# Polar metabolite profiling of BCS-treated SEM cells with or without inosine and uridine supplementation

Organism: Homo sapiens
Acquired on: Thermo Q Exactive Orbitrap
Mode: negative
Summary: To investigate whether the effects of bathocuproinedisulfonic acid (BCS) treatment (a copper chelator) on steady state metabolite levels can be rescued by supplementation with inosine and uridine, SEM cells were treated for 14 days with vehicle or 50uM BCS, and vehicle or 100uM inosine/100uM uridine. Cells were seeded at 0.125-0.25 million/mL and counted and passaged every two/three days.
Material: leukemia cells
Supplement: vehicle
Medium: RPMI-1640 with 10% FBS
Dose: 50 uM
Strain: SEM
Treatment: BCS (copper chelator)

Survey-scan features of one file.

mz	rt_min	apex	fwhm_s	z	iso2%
232.951	13.30	8.9e4	20	-	-
215.020	13.30	6.4e4	23	-	-
233.031	13.30	5.7e4	72	-	-
305.015	13.30	4.3e4	23	-	-
229.036	13.30	3.1e4	42	-	-
477.052	13.30	2.8e4	5	-	-
231.051	13.30	2.7e4	13	-	-
329.846	13.32	6.0e4	28	-	-
185.083	13.32	4.1e4	65	-	-
216.993	13.32	3.2e4	16	-	-
143.036	13.32	3.1e4	13	-	-
102.020	13.32	2.7e4	23	-	-
227.021	13.34	2.4e5	19	1	-
175.018	13.34	8.1e4	88	-	-
356.976	13.34	4.5e4	135	-	-
187.062	13.34	2.7e4	13	-	-
197.010	13.36	1.5e5	21	-	-
145.100	13.36	8.8e4	22	-	-
273.062	13.36	8.3e4	21	-	-
332.034	13.36	7.0e4	51	-	-
308.026	13.36	3.9e4	8	-	-
318.047	13.36	3.8e4	30	-	-
237.004	13.36	3.1e4	75	-	-
186.989	13.36	2.9e4	8	-	-
391.982	13.36	2.4e4	6	-	-
265.148	13.36	2.4e4	10	-	-
259.921	13.36	2.3e4	7	-	-
235.171	13.38	3.8e4	110	-	-
185.119	13.38	2.7e4	23	-	-
195.031	13.38	2.5e4	7	-	-
313.878	13.38	2.5e4	12	-	-
199.098	13.38	2.4e4	21	-	-
145.016	13.40	7.3e5	13	-	-
334.998	13.40	3.0e4	8	-	-
164.029	13.40	2.8e4	45	-	-
153.114	13.42	1.3e5	25	-	-
291.072	13.42	5.9e4	18	-	-
468.959	13.42	2.5e4	12	-	-
201.005	13.42	2.5e4	15	-	-
398.017	13.42	2.2e4	6	-	-
480.071	13.44	2.8e4	6	-	-
260.873	13.44	1.8e4	7	-	-
80.965	13.46	6.2e5	16	-	-
100.012	13.46	2.9e4	120	-	-
235.122	13.46	2.2e4	12	-	-
173.083	13.46	2.2e4	22	-	-
89.024	13.48	4.9e5	19	-	-
112.990	13.48	2.7e5	19	-	-
210.973	13.48	7.9e4	118	-	-
385.042	13.48	5.1e4	36	-	-
195.907	13.48	2.6e4	12	-	-
182.994	13.48	2.5e4	14	-	-
351.057	13.50	4.5e4	67	-	-
175.088	13.50	3.5e4	52	-	-
311.880	13.50	2.9e4	41	-	-
572.001	13.50	2.8e4	21	-	-
331.031	13.52	3.7e5	85	-	-
359.026	13.52	1.1e5	17	-	-
134.917	13.52	2.0e4	7	-	-
145.016	13.54	6.9e5	11	-	-
393.031	13.54	8.2e4	17	-	-
128.012	13.54	2.9e4	12	-	-
175.020	13.56	6.3e4	16	-	-
391.052	13.56	3.3e4	31	-	-
187.062	13.56	2.9e4	8	-	-
185.047	13.56	2.0e4	12	-	-
259.010	13.58	2.2e5	17	1	-
312.008	13.58	1.2e5	243	-	-
315.000	13.58	7.9e4	18	-	-
370.042	13.58	4.1e4	19	-	-
221.083	13.58	3.6e4	93	-	-
269.030	13.58	3.6e4	21	-	-
226.182	13.58	3.0e4	75	-	-
269.212	13.58	2.2e4	5	-	-
311.005	13.60	3.7e4	28	-	-
124.005	13.60	3.3e4	82	-	-
90.971	13.60	2.8e4	11	-	-
333.019	13.60	2.8e4	18	-	-
504.930	13.60	2.2e4	10	-	-
235.046	13.60	2.0e4	13	-	-
273.025	13.62	2.3e5	41	1	-
380.047	13.62	7.9e4	14	-	-
445.062	13.62	3.3e4	23	-	-
128.037	13.64	8.3e5	15	-	-
394.944	13.64	5.2e4	17	-	-
395.046	13.64	4.0e4	30	-	-
136.005	13.64	3.5e4	129	-	-
280.903	13.64	3.1e4	24	-	-
130.089	13.64	2.9e4	41	-	-
479.049	13.64	2.8e4	11	-	-
194.928	13.64	2.6e4	8	-	-
281.249	13.64	2.5e4	34	-	-
216.993	13.64	2.4e4	11	-	-
182.015	13.64	1.8e4	7	-	-
138.021	13.67	5.2e5	6	-	-
263.475	13.67	3.6e4	30	-	-
127.078	13.67	3.0e4	42	-	-
238.892	13.67	2.8e4	10	-	-
365.975	13.67	2.4e4	30	-	-
151.041	13.67	2.2e4	16	-	-
336.057	13.69	1.9e5	13	-	-
88.040	13.69	3.1e4	102	-	-
178.016	13.69	3.0e4	39	-	-
180.959	13.69	2.8e4	33	-	-
576.067	13.69	2.7e4	23	-	-
236.912	13.69	2.6e4	12	-	-
156.003	13.69	2.6e4	18	-	-
547.074	13.69	2.6e4	7	-	-
244.906	13.69	2.3e4	19	-	-
533.078	13.69	2.3e4	8	-	-
182.995	13.69	2.0e4	10	-	-
231.051	13.71	4.3e4	23	-	-
136.864	13.71	3.0e4	20	-	-
363.996	13.71	2.7e4	17	-	-
155.948	13.71	2.0e4	11	-	-
260.873	13.71	1.9e4	7	-	-
317.015	13.73	1.1e5	25	-	-
218.945	13.73	3.0e4	30	-	-
463.073	13.73	2.6e4	23	-	-
138.003	13.73	2.4e4	12	-	-
228.161	13.73	1.9e4	10	-	-
477.052	13.73	1.9e4	14	-	-
285.025	13.75	3.0e5	19	1	-
319.013	13.75	4.5e4	30	-	-
329.015	13.75	3.1e4	93	-	-
235.122	13.75	2.5e4	14	-	-
403.032	13.75	2.4e4	22	-	-
225.005	13.75	2.3e4	17	-	-
369.008	13.77	5.5e4	23	-	-
395.000	13.77	3.5e4	43	-	-
130.052	13.77	2.5e4	11	-	-
394.755	13.77	2.4e4	22	-	-
116.008	13.77	2.3e4	20	-	-
206.031	13.79	4.2e4	67	-	-
94.977	13.79	2.5e4	18	-	-
222.983	13.79	2.2e4	32	-	-
213.041	13.79	2.1e4	5	-	-
201.078	13.81	2.3e4	10	-	-
121.001	13.81	2.3e4	37	-	-
240.052	13.81	2.2e4	13	-	-
271.010	13.83	9.4e4	30	-	-
335.008	13.83	4.3e4	16	-	-
80.965	13.85	6.5e5	7	-	-
143.036	13.85	3.1e4	62	-	-
537.054	13.85	2.5e4	11	-	-
145.016	13.87	6.8e5	17	-	-
131.084	13.87	4.3e5	7	-	-
333.046	13.87	1.9e5	41	1	-
541.067	13.87	9.2e4	19	1	-
140.984	13.87	4.3e4	17	-	-
387.057	13.87	4.1e4	16	-	-
355.053	13.87	2.4e4	25	-	-
276.932	13.87	2.1e4	30	-	-
118.024	13.87	2.1e4	10	-	-
151.052	13.87	1.9e4	6	-	-
89.024	13.89	4.8e5	31	-	-
164.985	13.89	4.0e4	60	-	-
359.062	13.89	3.2e4	14	-	-
365.994	13.89	2.2e4	8	-	-
94.984	13.91	2.6e4	70	-	-
183.000	13.91	2.2e4	8	-	-
201.114	13.91	1.9e4	11	-	-
87.009	13.93	4.8e5	71	-	-
112.990	13.93	2.8e5	42	-	-
398.956	13.93	2.4e4	10	-	-
253.002	13.95	3.9e4	54	-	-
175.087	13.95	3.1e4	42	-	-
363.996	13.95	3.0e4	72	-	-
128.037	13.96	8.4e5	19	-	-
235.079	13.96	1.1e5	31	-	-
347.216	13.96	3.0e4	11	-	-
215.003	13.96	2.4e4	13	-	-
151.041	13.96	2.3e4	7	-	-
444.024	13.96	2.1e4	7	-	-
210.932	13.98	2.8e4	64	-	-
163.075	14.00	1.2e5	118	-	-
293.053	14.00	8.4e4	26	-	-
211.061	14.00	3.5e4	31	-	-
235.122	14.00	2.8e4	31	-	-
156.003	14.00	2.3e4	5	-	-
155.011	14.00	2.1e4	20	-	-
195.087	14.02	2.9e5	27	1	-
178.061	14.02	1.4e5	24	-	-
156.079	14.02	9.4e4	21	-	-
154.063	14.02	9.1e4	141	-	-
174.964	14.02	4.1e4	41	-	-
168.083	14.02	2.8e4	47	-	-
459.041	14.02	2.6e4	12	-	-
286.912	14.02	2.3e4	7	-	-
334.050	14.02	2.3e4	17	-	-
138.095	14.04	1.6e5	23	-	-
228.994	14.04	1.3e5	65	-	-
369.198	14.04	1.1e5	19	-	-
208.987	14.04	7.8e4	36	-	-
196.977	14.04	5.4e4	19	-	-
391.180	14.04	3.3e4	17	-	-
236.005	14.04	2.4e4	29	-	-
303.062	14.04	2.3e4	16	-	-
183.114	14.06	9.8e5	24	-	-
131.084	14.06	8.4e5	20	1	-
80.965	14.06	6.4e5	17	-	-
134.896	14.06	1.4e5	34	-	-
254.016	14.06	1.1e5	49	-	-
442.932	14.06	9.0e4	24	-	-
205.095	14.06	8.5e4	26	-	-
379.206	14.06	4.8e4	19	-	-
130.016	14.06	2.9e4	55	-	-
562.972	14.06	2.7e4	23	-	-
341.073	14.06	2.5e4	26	-	-
401.188	14.06	2.3e4	7	-	-
128.037	14.08	8.8e5	47	-	-
138.021	14.08	5.3e5	64	-	-
315.036	14.08	6.3e4	25	-	-
301.051	14.08	5.8e4	23	-	-
174.103	14.08	5.2e4	21	-	-
394.944	14.08	4.4e4	17	-	-
182.110	14.08	3.6e4	20	-	-
290.945	14.08	3.1e4	28	-	-
210.983	14.08	3.0e4	28	-	-
90.971	14.08	2.6e4	61	-	-
224.057	14.08	2.1e4	7	-	-
165.998	14.08	1.9e4	11	-	-
211.019	14.08	1.8e4	10	-	-
145.016	14.10	6.4e5	40	-	-
226.997	14.10	3.5e5	68	-	-
231.063	14.10	3.6e4	21	-	-
187.062	14.10	3.0e4	30	-	-
293.063	14.10	2.8e4	13	-	-
219.042	14.10	2.5e4	30	-	-
333.019	14.12	2.6e4	12	-	-
188.021	14.12	2.6e4	24	-	-
136.893	14.14	4.6e4	36	-	-
377.037	14.14	3.8e4	71	-	-
185.156	14.14	3.2e4	69	-	-
263.041	14.14	3.1e4	22	-	-
213.085	14.14	2.4e4	19	-	-
102.020	14.14	2.3e4	12	-	-
465.052	14.14	2.3e4	23	-	-
117.930	14.16	6.9e4	58	-	-
243.015	14.16	2.5e4	25	-	-
187.072	14.16	2.4e4	17	-	-
160.026	14.16	2.3e4	8	-	-
174.948	14.16	2.0e4	7	-	-
270.939	14.16	1.8e4	10	-	-
127.078	14.18	2.6e4	6	-	-
445.062	14.18	2.5e4	18	-	-
207.031	14.18	2.5e4	12	-	-
259.046	14.20	2.0e5	18	1	-
417.068	14.20	5.5e4	78	-	-
239.141	14.20	3.4e4	96	-	-
149.010	14.22	6.0e4	16	-	-
270.977	14.22	3.4e4	23	-	-
245.087	14.22	2.9e4	29	-	-
277.056	14.24	1.9e5	18	-	-
210.034	14.24	3.0e4	69	-	-
261.025	14.26	3.9e4	22	-	-
100.004	14.26	2.7e4	71	-	-
355.053	14.26	2.3e4	8	-	-
256.940	14.26	2.1e4	17	-	-
254.982	14.28	9.0e5	16	1	4
80.965	14.28	6.6e5	14	-	-
116.930	14.28	6.1e5	66	-	-
195.907	14.28	1.6e5	74	-	-
274.950	14.28	8.1e4	34	-	-
273.883	14.28	5.4e4	56	-	-
252.966	14.28	3.6e4	13	-	-
180.031	14.28	2.8e4	61	-	-
220.147	14.28	2.7e4	65	-	-
391.982	14.28	2.4e4	45	-	-
209.977	14.28	2.1e4	19	-	-
178.052	14.28	2.0e4	17	-	-
224.057	14.28	1.9e4	6	-	-
119.000	14.30	2.8e5	13	-	-
272.883	14.30	2.5e5	153	-	-
112.939	14.30	3.7e4	30	-	-
114.935	14.30	3.0e4	58	-	-
222.983	14.30	2.9e4	16	-	-
143.917	14.30	2.4e4	23	-	-
461.057	14.30	2.2e4	11	-	-
192.912	14.32	5.9e4	64	-	-
442.962	14.32	2.6e4	61	-	-
190.984	14.32	2.5e4	13	-	-
286.912	14.32	2.3e4	20	-	-
395.174	14.32	2.0e4	8	-	-
409.044	14.32	1.9e4	36	-	-
197.997	14.34	3.3e4	51	-	-
211.019	14.34	2.0e4	17	-	-
265.056	14.34	1.9e4	18	-	-
635.093	14.36	2.5e4	8	-	-
398.957	14.36	2.4e4	11	-	-
154.089	14.36	2.2e4	17	-	-
292.891	14.38	3.0e4	16	-	-
177.093	14.38	2.2e4	33	-	-
228.161	14.38	2.1e4	47	-	-
153.993	14.38	1.8e4	7	-	-
89.024	14.40	4.3e5	7	-	-
241.218	14.40	3.7e4	168	-	-
395.000	14.40	3.1e4	14	-	-
269.212	14.40	2.5e4	31	-	-
358.881	14.40	2.4e4	12	-	-
132.032	14.40	1.9e4	25	-	-
194.907	14.42	1.1e6	159	-	-
507.063	14.42	7.8e4	35	-	-
242.961	14.42	3.5e4	107	-	-
157.052	14.42	3.1e4	84	-	-
293.997	14.42	2.9e4	35	-	-
175.088	14.42	2.6e4	25	-	-
130.089	14.42	2.6e4	24	-	-
417.048	14.42	2.4e4	10	-	-
330.980	14.42	2.2e4	11	-	-
194.047	14.42	1.9e4	42	-	-
373.041	14.44	1.4e5	14	1	-
276.932	14.44	2.7e4	29	-	-
199.955	14.44	1.9e4	14	-	-
118.011	14.46	2.9e4	43	-	-
127.078	14.46	2.2e4	11	-	-
89.024	14.48	4.6e5	10	1	-
508.065	14.48	2.1e4	10	-	-
184.992	14.48	1.9e4	8	-	-
126.906	14.48	1.9e4	10	-	-
173.083	14.50	2.9e4	132	-	-
144.977	14.50	2.2e4	12	-	-
135.031	14.52	1.4e6	11	-	-
196.904	14.52	4.5e4	57	-	-
445.062	14.52	2.5e4	17	-	-
291.036	14.52	2.3e4	12	-	-
188.021	14.52	2.2e4	13	-	-
179.036	14.52	1.8e4	12	-	-
372.971	14.54	1.1e5	135	-	-
273.942	14.54	6.2e4	66	-	-
313.020	14.54	3.5e4	19	-	-
541.068	14.54	3.1e4	23	-	-
185.119	14.54	2.8e4	82	-	-
398.967	14.54	2.6e4	24	-	-
125.902	14.54	2.4e4	10	-	-
356.026	14.56	5.2e4	18	-	-
350.861	14.56	3.6e4	54	-	-
134.917	14.56	2.1e4	11	-	-
281.249	14.56	1.8e4	11	-	-
381.970	14.61	5.7e4	28	-	-
204.031	14.61	2.4e4	31	-	-
501.216	14.61	2.4e4	22	-	-
130.052	14.61	2.2e4	43	-	-
533.078	14.61	2.1e4	10	-	-
260.918	14.61	1.8e4	12	-	-
289.029	14.61	1.8e4	30	-	-
321.047	14.61	1.8e4	13	-	-
102.020	14.61	1.8e4	15	-	-
89.024	14.63	4.0e5	5	-	-
193.025	14.63	3.3e4	35	-	-
431.047	14.63	2.8e4	31	-	-
395.177	14.63	2.4e4	23	-	-
222.983	14.63	2.2e4	13	-	-
184.026	14.63	2.1e4	10	-	-
164.029	14.63	1.8e4	7	-	-
124.005	14.65	2.7e4	21	-	-
297.917	14.65	2.6e4	35	-	-
168.083	14.65	2.3e4	18	-	-
185.988	14.67	1.9e5	40	-	-
288.950	14.67	6.3e4	146	-	-
175.019	14.67	5.7e4	54	-	-
136.864	14.67	2.9e4	47	-	-
138.003	14.67	2.6e4	59	-	-
293.997	14.67	2.5e4	37	-	-
184.992	14.67	2.5e4	8	-	-
477.052	14.67	2.2e4	21	-	-
317.015	14.67	2.2e4	21	-	-
291.953	14.69	5.7e4	84	-	-
492.932	14.69	2.9e4	30	-	-
127.078	14.69	2.6e4	22	-	-
315.001	14.69	2.6e4	15	-	-
206.031	14.69	2.4e4	48	-	-
269.212	14.69	2.1e4	21	-	-
199.955	14.69	1.8e4	6	-	-
89.024	14.71	4.2e5	5	-	-
263.475	14.71	3.0e4	22	-	-
135.046	14.71	2.6e4	31	-	-
468.959	14.71	2.5e4	31	-	-
335.026	14.71	2.3e4	11	-	-
401.036	14.71	2.3e4	17	-	-
225.005	14.71	2.1e4	8	-	-
381.048	14.71	1.8e4	11	-	-
134.962	14.71	1.8e4	11	-	-
389.985	14.73	4.4e4	144	-	-
238.892	14.73	2.9e4	39	-	-
487.201	14.73	2.4e4	19	-	-
310.902	14.73	2.2e4	30	-	-
103.040	14.73	1.8e4	11	-	-
213.187	14.73	1.8e4	16	-	-
254.982	14.75	9.1e5	16	1	4
229.977	14.75	4.3e5	33	1	6
155.000	14.75	2.1e5	102	-	-
384.003	14.75	7.2e4	17	-	-
395.000	14.75	3.7e4	23	-	-
385.042	14.75	2.6e4	24	-	-
205.000	14.75	2.4e4	11	-	-
134.975	14.75	2.4e4	8	-	-
235.122	14.75	2.2e4	11	-	-
450.948	14.75	2.2e4	11	-	-
305.015	14.77	5.0e4	19	-	-
